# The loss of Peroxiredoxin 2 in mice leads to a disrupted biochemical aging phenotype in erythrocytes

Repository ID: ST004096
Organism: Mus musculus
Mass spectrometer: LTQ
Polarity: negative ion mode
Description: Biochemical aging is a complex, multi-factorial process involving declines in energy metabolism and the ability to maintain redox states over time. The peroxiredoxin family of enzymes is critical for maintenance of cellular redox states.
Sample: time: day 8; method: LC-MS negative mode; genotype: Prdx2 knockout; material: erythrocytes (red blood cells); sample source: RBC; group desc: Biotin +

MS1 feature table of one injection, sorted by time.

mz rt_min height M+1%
819.2 6.02 1.2e4 -
506.9 6.02 1.0e4 -
479.5 6.02 9.7e3 -
397.3 6.02 9.3e3 -
687.9 6.02 8.6e3 -
358.8 6.02 7.0e3 -
385.5 6.02 6.5e3 -
234.2 6.02 5.4e3 -
394.9 6.02 5.3e3 -
296.3 6.02 5.1e3 -
708.3 6.02 5.0e3 -
462.4 6.02 3.9e3 -
433.5 6.02 3.9e3 -
734.7 6.02 3.7e3 -
714.5 6.03 1.3e4 46
419.4 6.03 1.0e4 -
822.3 6.03 6.9e3 -
688.8 6.03 6.4e3 -
841.7 6.03 6.3e3 -
356.0 6.03 6.2e3 -
361.2 6.03 5.6e3 -
799.6 6.03 4.4e3 -
342.3 6.03 4.2e3 -
902.1 6.03 4.2e3 -
501.3 6.03 4.0e3 -
824.7 6.03 3.8e3 -
956.7 6.03 3.0e3 -
806.4 6.04 1.4e4 72
635.7 6.04 1.2e4 -
709.5 6.04 8.5e3 -
633.8 6.04 7.9e3 -
768.4 6.04 6.3e3 -
914.7 6.04 5.5e3 71
310.4 6.04 5.0e3 -
932.1 6.04 3.4e3 -
432.4 6.04 3.3e3 -
786.8 6.04 3.3e3 -
815.7 6.04 2.8e3 -
120.2 6.04 1.3e4 -
637.6 6.04 1.1e4 -
869.2 6.04 8.0e3 -
314.5 6.04 7.3e3 -
310.7 6.04 6.8e3 -
235.2 6.04 6.3e3 -
437.6 6.04 6.2e3 -
294.2 6.04 6.2e3 -
287.5 6.04 3.5e3 -
399.1 6.05 1.2e4 -
845.0 6.05 8.9e3 -
302.3 6.05 5.0e3 -
421.7 6.05 4.9e3 -
360.5 6.05 4.6e3 -
855.6 6.06 1.1e4 -
910.0 6.06 7.8e3 57
818.2 6.06 7.5e3 -
681.3 6.06 5.9e3 -
478.5 6.06 5.3e3 -
401.9 6.06 3.9e3 -
278.2 6.06 1.4e4 -
392.6 6.06 1.1e4 -
261.3 6.06 1.0e4 -
868.3 6.06 9.8e3 -
836.2 6.06 9.1e3 -
464.7 6.06 8.6e3 -
913.5 6.06 6.5e3 -
142.2 6.06 5.8e3 -
879.5 6.07 9.9e3 -
694.8 6.07 8.9e3 -
452.3 6.07 7.6e3 -
194.2 6.07 7.5e3 -
118.3 6.07 5.7e3 -
156.2 6.07 3.9e3 -
216.2 6.07 3.8e3 -
661.7 6.08 1.1e4 -
132.2 6.08 9.6e3 -
808.3 6.08 9.1e3 -
315.3 6.08 7.9e3 -
595.5 6.08 7.4e3 56
902.6 6.08 6.6e3 -
644.6 6.08 6.5e3 -
665.8 6.08 6.0e3 -
268.3 6.08 5.4e3 -
732.6 6.08 5.0e3 -
428.5 6.08 4.7e3 -
386.4 6.08 4.5e3 -
811.4 6.08 4.2e3 -
584.4 6.08 4.1e3 -
696.7 6.08 4.1e3 -
493.4 6.08 3.3e3 -
598.7 6.08 2.8e3 -
396.8 6.08 1.5e4 -
888.2 6.08 1.1e4 -
209.1 6.08 9.9e3 -
358.4 6.08 6.2e3 -
775.5 6.08 5.2e3 -
204.3 6.08 5.1e3 -
323.3 6.08 4.5e3 -
606.8 6.08 4.3e3 -
148.2 6.09 1.5e4 -
210.1 6.09 1.1e4 -
475.5 6.09 9.5e3 -
258.3 6.09 8.4e3 -
182.2 6.09 7.7e3 -
226.2 6.09 4.8e3 -
429.3 6.09 3.1e3 -
174.2 6.10 7.5e3 -
666.7 6.10 7.2e3 -
398.0 6.10 7.0e3 -
314.3 6.10 5.7e3 -
449.5 6.10 5.1e3 -
378.3 6.10 4.3e3 -
260.1 6.10 4.3e3 -
824.3 6.10 3.9e3 -
639.7 6.10 9.2e3 -
872.1 6.10 8.8e3 -
197.3 6.10 8.3e3 -
694.4 6.10 8.2e3 -
709.5 6.10 6.3e3 -
810.5 6.10 6.1e3 -
608.8 6.10 5.8e3 -
803.3 6.10 4.5e3 -
453.6 6.10 4.4e3 -
498.5 6.10 3.0e3 -
420.3 6.11 1.1e4 -
690.7 6.11 9.1e3 -
264.3 6.11 8.9e3 -
111.1 6.11 8.9e3 -
357.3 6.11 8.4e3 -
505.6 6.11 7.1e3 -
395.1 6.11 6.9e3 -
610.4 6.11 6.7e3 -
793.6 6.11 6.6e3 -
689.5 6.11 6.0e3 -
597.9 6.11 5.0e3 -
430.2 6.11 4.5e3 -
237.1 6.11 4.5e3 -
837.1 6.11 3.7e3 -
593.6 6.11 3.4e3 -
840.5 6.11 2.9e3 -
187.2 6.12 1.4e4 -
887.8 6.12 1.4e4 -
637.5 6.12 1.3e4 -
381.5 6.12 8.3e3 -
811.6 6.12 6.9e3 -
274.2 6.12 5.8e3 -
683.0 6.12 5.3e3 -
929.8 6.12 5.0e3 -
385.4 6.12 4.7e3 -
391.2 6.12 4.6e3 -
676.3 6.12 4.1e3 61
931.6 6.12 4.0e3 -
307.3 6.12 3.3e3 -
310.4 6.12 3.2e3 -
738.4 6.12 3.1e3 -
359.4 6.12 1.4e4 -
830.8 6.12 1.3e4 -
749.8 6.12 1.2e4 -
170.2 6.12 9.9e3 -
822.3 6.12 8.3e3 -
352.4 6.12 7.0e3 -
705.5 6.12 6.7e3 -
706.4 6.12 6.6e3 -
356.2 6.12 5.8e3 -
619.7 6.12 5.6e3 -
767.7 6.12 4.9e3 -
901.2 6.12 4.8e3 -
275.0 6.12 4.8e3 -
218.2 6.12 4.2e3 -
336.5 6.12 4.0e3 -
246.2 6.12 3.5e3 -
684.6 6.12 3.3e3 -
892.5 6.12 3.1e3 -
616.5 6.12 2.4e3 -
102.2 6.13 1.5e4 -
327.3 6.13 1.1e4 -
400.0 6.13 1.0e4 -
375.2 6.13 9.7e3 -
857.2 6.13 9.6e3 -
423.2 6.13 6.9e3 -
305.4 6.13 5.9e3 -
710.4 6.13 5.7e3 53
679.5 6.13 5.6e3 -
248.3 6.13 5.5e3 -
394.1 6.13 5.4e3 -
371.5 6.13 5.0e3 -
361.3 6.13 4.4e3 -
427.1 6.13 3.9e3 -
509.8 6.13 3.8e3 -
640.4 6.13 3.7e3 -
636.8 6.14 1.3e4 -
663.7 6.14 1.0e4 -
708.7 6.14 7.8e3 -
296.6 6.14 6.9e3 -
206.2 6.14 6.7e3 -
903.7 6.14 6.6e3 -
562.6 6.14 6.0e3 -
431.4 6.14 5.8e3 -
202.2 6.14 5.0e3 -
878.4 6.14 5.0e3 -
890.3 6.14 4.6e3 -
